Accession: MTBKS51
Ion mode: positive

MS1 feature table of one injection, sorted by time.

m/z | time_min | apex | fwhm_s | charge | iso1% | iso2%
158.968 | 14.17 | 4.1e1 | 6 | - | - | -
661.232 | 14.18 | 1.2e2 | 8 | 1 | 43 | -
658.514 | 14.18 | 1.2e2 | 42 | - | - | -
527.431 | 14.18 | 4.8e1 | 6 | - | - | -
556.445 | 14.19 | 4.3e1 | 5 | - | - | -
426.409 | 14.20 | 5.7e1 | 9 | - | - | -
149.959 | 14.20 | 4.2e1 | 21 | - | - | -
422.385 | 14.20 | 4.1e1 | 5 | - | - | -
438.400 | 14.21 | 1.3e2 | 14 | - | - | -
528.419 | 14.21 | 8.0e1 | 4 | - | - | -
284.922 | 14.21 | 4.2e1 | 4 | - | - | -
482.415 | 14.22 | 1.1e2 | 14 | - | - | -
466.444 | 14.22 | 6.4e1 | 7 | - | - | -
678.262 | 14.22 | 4.9e1 | 6 | - | - | -
412.404 | 14.22 | 4.1e1 | 3 | - | - | -
527.442 | 14.22 | 5.8e1 | 11 | - | - | -
443.341 | 14.22 | 4.1e1 | 17 | - | - | -
335.282 | 14.22 | 3.9e1 | 2 | - | - | -
223.997 | 14.23 | 9.4e1 | 5 | - | - | -
377.327 | 14.23 | 3.9e1 | 13 | - | - | -
659.509 | 14.24 | 5.4e1 | 10 | - | - | -
548.517 | 14.24 | 4.8e1 | 9 | - | - | -
542.449 | 14.24 | 4.6e1 | 5 | - | - | -
528.431 | 14.25 | 8.0e1 | 3 | - | - | -
141.966 | 14.25 | 5.0e1 | 8 | - | - | -
556.459 | 14.25 | 4.8e1 | 6 | - | - | -
474.409 | 14.25 | 4.3e1 | 3 | - | - | -
524.520 | 14.25 | 3.8e1 | 4 | - | - | -
484.391 | 14.26 | 8.8e1 | 4 | - | - | -
424.387 | 14.26 | 7.8e1 | 13 | - | - | -
540.455 | 14.26 | 4.7e1 | 5 | - | - | -
520.481 | 14.26 | 4.1e1 | 5 | - | - | -
492.454 | 14.27 | 4.8e1 | 3 | - | - | -
477.425 | 14.27 | 4.5e1 | 10 | - | - | -
614.490 | 14.27 | 1.4e2 | 6 | 1 | 44 | -
659.520 | 14.27 | 5.6e1 | 5 | - | - | -
494.476 | 14.27 | 4.2e1 | 7 | - | - | -
518.475 | 14.27 | 4.1e1 | 16 | - | - | -
526.436 | 14.28 | 1.3e2 | 41 | - | - | -
448.396 | 14.28 | 5.2e1 | 19 | - | - | -
580.583 | 14.28 | 4.1e1 | 9 | - | - | -
560.516 | 14.28 | 4.1e1 | 6 | - | - | -
366.327 | 14.28 | 4.0e1 | 4 | - | - | -
421.358 | 14.29 | 4.5e1 | 17 | - | - | -
486.415 | 14.29 | 4.1e1 | 2 | - | - | -
142.997 | 14.29 | 4.1e1 | 18 | - | - | -
566.566 | 14.29 | 4.0e1 | 14 | - | - | -
571.460 | 14.30 | 5.5e1 | 4 | - | - | -
508.483 | 14.30 | 4.4e1 | 6 | - | - | -
562.532 | 14.31 | 4.1e1 | 23 | - | - | -
412.396 | 14.32 | 4.3e1 | 5 | - | - | -
443.336 | 14.32 | 3.8e1 | 6 | - | - | -
452.415 | 14.32 | 1.2e2 | 18 | - | - | -
466.435 | 14.32 | 8.5e1 | 9 | - | - | -
490.442 | 14.32 | 5.6e1 | 12 | - | - | -
479.441 | 14.32 | 4.6e1 | 13 | - | - | -
467.447 | 14.32 | 4.3e1 | 4 | - | - | -
538.526 | 14.32 | 3.8e1 | 5 | - | - | -
570.467 | 14.34 | 1.5e2 | 49 | - | - | -
526.438 | 14.34 | 1.4e2 | 4 | - | - | -
438.402 | 14.34 | 1.4e2 | 14 | - | - | -
542.448 | 14.34 | 5.2e1 | 4 | - | - | -
564.547 | 14.34 | 4.1e1 | 13 | - | - | -
487.369 | 14.34 | 3.9e1 | 3 | - | - | -
498.406 | 14.35 | 6.2e1 | 9 | - | - | -
540.453 | 14.35 | 5.8e1 | 4 | - | - | -
396.351 | 14.35 | 5.0e1 | 6 | - | - | -
790.580 | 14.35 | 4.2e1 | 4 | - | - | -
616.473 | 14.35 | 3.8e1 | 5 | - | - | -
452.423 | 14.36 | 1.4e2 | 2 | - | - | -
426.414 | 14.36 | 6.6e1 | 21 | - | - | -
284.919 | 14.36 | 5.0e1 | 12 | - | - | -
448.388 | 14.36 | 4.6e1 | 3 | - | - | -
703.544 | 14.36 | 4.2e1 | 9 | 1 | 51 | -
158.970 | 14.36 | 4.1e1 | 7 | - | - | -
443.343 | 14.36 | 4.0e1 | 4 | - | - | -
488.424 | 14.37 | 4.8e1 | 4 | - | - | -
141.989 | 14.38 | 7.4e1 | 14 | - | - | -
702.533 | 14.38 | 8.6e1 | 5 | - | - | -
243.891 | 14.38 | 5.4e1 | 28 | - | - | -
522.502 | 14.38 | 4.9e1 | 7 | - | - | -
366.331 | 14.38 | 4.9e1 | 9 | - | - | -
313.913 | 14.38 | 3.8e1 | 6 | - | - | -
540.442 | 14.39 | 5.2e1 | 12 | - | - | -
451.409 | 14.39 | 4.9e1 | 16 | - | - | -
574.535 | 14.39 | 4.7e1 | 6 | - | - | -
144.989 | 14.39 | 3.9e1 | 12 | - | - | -
396.342 | 14.40 | 5.0e1 | 3 | - | - | -
423.357 | 14.40 | 4.7e1 | 6 | - | - | -
452.419 | 14.41 | 1.5e2 | 12 | - | - | -
439.403 | 14.41 | 5.2e1 | 12 | - | - | -
790.576 | 14.41 | 4.6e1 | 5 | - | - | -
563.533 | 14.41 | 4.2e1 | 16 | - | - | -
528.424 | 14.42 | 9.3e1 | 13 | - | - | -
421.364 | 14.42 | 5.5e1 | 5 | - | - | -
442.439 | 14.42 | 5.1e1 | 6 | - | - | -
335.284 | 14.42 | 4.4e1 | 11 | - | - | -
463.418 | 14.42 | 4.3e1 | 11 | - | - | -
538.532 | 14.43 | 5.8e1 | 7 | - | - | -
491.442 | 14.43 | 5.1e1 | 7 | - | - | -
529.436 | 14.43 | 4.4e1 | 9 | - | - | -
440.355 | 14.43 | 4.4e1 | 4 | - | - | -
560.524 | 14.43 | 4.8e1 | 5 | - | - | -
379.315 | 14.43 | 4.1e1 | 9 | - | - | -
158.973 | 14.43 | 3.8e1 | 8 | - | - | -
482.414 | 14.44 | 1.1e2 | 5 | - | - | -
412.391 | 14.44 | 4.3e1 | 22 | - | - | -
284.916 | 14.44 | 4.2e1 | 5 | - | - | -
477.430 | 14.44 | 4.0e1 | 4 | - | - | -
488.421 | 14.45 | 6.1e1 | 3 | - | - | -
479.451 | 14.45 | 5.6e1 | 5 | - | - | -
536.523 | 14.45 | 5.4e1 | 6 | - | - | -
396.350 | 14.45 | 5.2e1 | 4 | - | - | -
423.363 | 14.45 | 4.5e1 | 5 | - | - | -
411.367 | 14.45 | 4.0e1 | 10 | - | - | -
453.423 | 14.46 | 5.6e1 | 6 | - | - | -
366.326 | 14.46 | 4.8e1 | 9 | - | - | -
448.401 | 14.46 | 4.8e1 | 6 | - | - | -
443.339 | 14.46 | 4.1e1 | 12 | - | - | -
616.475 | 14.46 | 4.0e1 | 6 | - | - | -
440.427 | 14.47 | 8.8e1 | 16 | - | - | -
465.411 | 14.47 | 7.1e1 | 9 | - | - | -
506.470 | 14.47 | 6.8e1 | 11 | - | - | -
573.486 | 14.47 | 4.1e1 | 6 | - | - | -
507.471 | 14.47 | 3.9e1 | 12 | - | - | -
367.198 | 14.48 | 4.6e1 | 11 | - | - | -
716.554 | 14.48 | 4.0e1 | 9 | - | - | -
437.391 | 14.48 | 4.0e1 | 11 | - | - | -
549.512 | 14.48 | 3.9e1 | 5 | - | - | -
410.366 | 14.49 | 8.0e1 | 39 | - | - | -
481.455 | 14.49 | 4.6e1 | 9 | - | - | -
588.549 | 14.49 | 4.2e1 | 9 | - | - | -
500.425 | 14.49 | 3.9e1 | 5 | - | - | -
141.966 | 14.49 | 4.6e1 | 3 | - | - | -
408.368 | 14.50 | 7.2e1 | 32 | - | - | -
604.577 | 14.50 | 4.7e1 | 9 | - | - | -
182.970 | 14.51 | 1.3e2 | 26 | - | - | -
560.513 | 14.51 | 4.8e1 | 6 | - | - | -
442.446 | 14.51 | 4.5e1 | 7 | - | - | -
584.479 | 14.51 | 4.4e1 | 4 | - | - | -
582.588 | 14.51 | 3.9e1 | 7 | - | - | -
478.443 | 14.52 | 1.2e2 | 18 | - | - | -
614.496 | 14.52 | 1.1e2 | 3 | - | - | -
474.416 | 14.52 | 5.1e1 | 8 | - | - | -
790.597 | 14.52 | 5.0e1 | 11 | - | - | -
448.402 | 14.52 | 4.9e1 | 4 | - | - | -
335.288 | 14.52 | 4.8e1 | 7 | - | - | -
434.381 | 14.52 | 4.2e1 | 23 | - | - | -
503.434 | 14.52 | 3.9e1 | 4 | - | - | -
451.404 | 14.53 | 4.8e1 | 6 | - | - | -
594.596 | 14.53 | 4.7e1 | 6 | - | - | -
556.453 | 14.54 | 6.5e1 | 18 | - | - | -
522.497 | 14.54 | 5.7e1 | 9 | 1 | 51 | -
659.516 | 14.54 | 4.5e1 | 7 | - | - | -
716.539 | 14.54 | 4.2e1 | 7 | - | - | -
490.440 | 14.54 | 8.8e1 | 6 | - | - | -
422.380 | 14.54 | 5.5e1 | 17 | - | - | -
592.577 | 14.54 | 5.4e1 | 14 | - | - | -
412.401 | 14.54 | 4.2e1 | 8 | - | - | -
465.421 | 14.55 | 7.5e1 | 10 | - | - | -
538.535 | 14.55 | 6.7e1 | 3 | - | - | -
522.504 | 14.55 | 6.3e1 | 12 | - | - | -
479.440 | 14.55 | 6.2e1 | 6 | - | - | -
565.549 | 14.55 | 4.5e1 | 15 | - | - | -
424.390 | 14.56 | 8.1e1 | 5 | - | - | -
142.995 | 14.56 | 4.2e1 | 11 | - | - | -
580.582 | 14.57 | 5.3e1 | 13 | - | - | -
455.440 | 14.57 | 4.6e1 | 5 | - | - | -
256.273 | 14.58 | 8.9e1 | 5 | - | - | -
450.414 | 14.58 | 8.7e1 | 36 | - | - | -
410.361 | 14.58 | 8.2e1 | 4 | - | - | -
576.549 | 14.58 | 5.9e1 | 8 | - | - | -
401.294 | 14.58 | 4.0e1 | 8 | - | - | -
524.518 | 14.59 | 6.3e1 | 18 | - | - | -
529.439 | 14.59 | 6.0e1 | 5 | - | - | -
540.447 | 14.59 | 5.8e1 | 6 | - | - | -
396.347 | 14.59 | 5.6e1 | 9 | - | - | -
542.453 | 14.60 | 7.6e1 | 3 | - | - | -
489.429 | 14.60 | 4.2e1 | 4 | - | - | -
145.963 | 14.60 | 4.0e1 | 4 | - | - | -
435.370 | 14.60 | 3.8e1 | 16 | - | - | -
538.526 | 14.60 | 6.8e1 | 4 | - | - | -
439.411 | 14.60 | 5.9e1 | 14 | - | - | -
441.426 | 14.60 | 4.9e1 | 5 | - | - | -
518.467 | 14.61 | 7.2e1 | 5 | - | - | -
571.471 | 14.61 | 7.0e1 | 17 | - | - | -
516.461 | 14.61 | 5.7e1 | 6 | - | - | -
408.364 | 14.61 | 5.3e1 | 5 | - | - | -
790.581 | 14.61 | 4.1e1 | 6 | - | - | -
584.484 | 14.62 | 5.3e1 | 6 | - | - | -
512.517 | 14.62 | 4.2e1 | 5 | - | - | -
591.563 | 14.62 | 3.8e1 | 9 | - | - | -
506.470 | 14.63 | 9.2e1 | 4 | - | - | -
440.364 | 14.63 | 6.8e1 | 3 | - | - | -
493.454 | 14.63 | 5.9e1 | 8 | - | - | -
495.469 | 14.63 | 5.4e1 | 3 | - | - | -
366.324 | 14.63 | 5.3e1 | 3 | - | - | -
335.280 | 14.63 | 4.5e1 | 7 | - | - | -
622.630 | 14.63 | 4.3e1 | 4 | - | - | -
607.591 | 14.63 | 3.9e1 | 9 | - | - | -
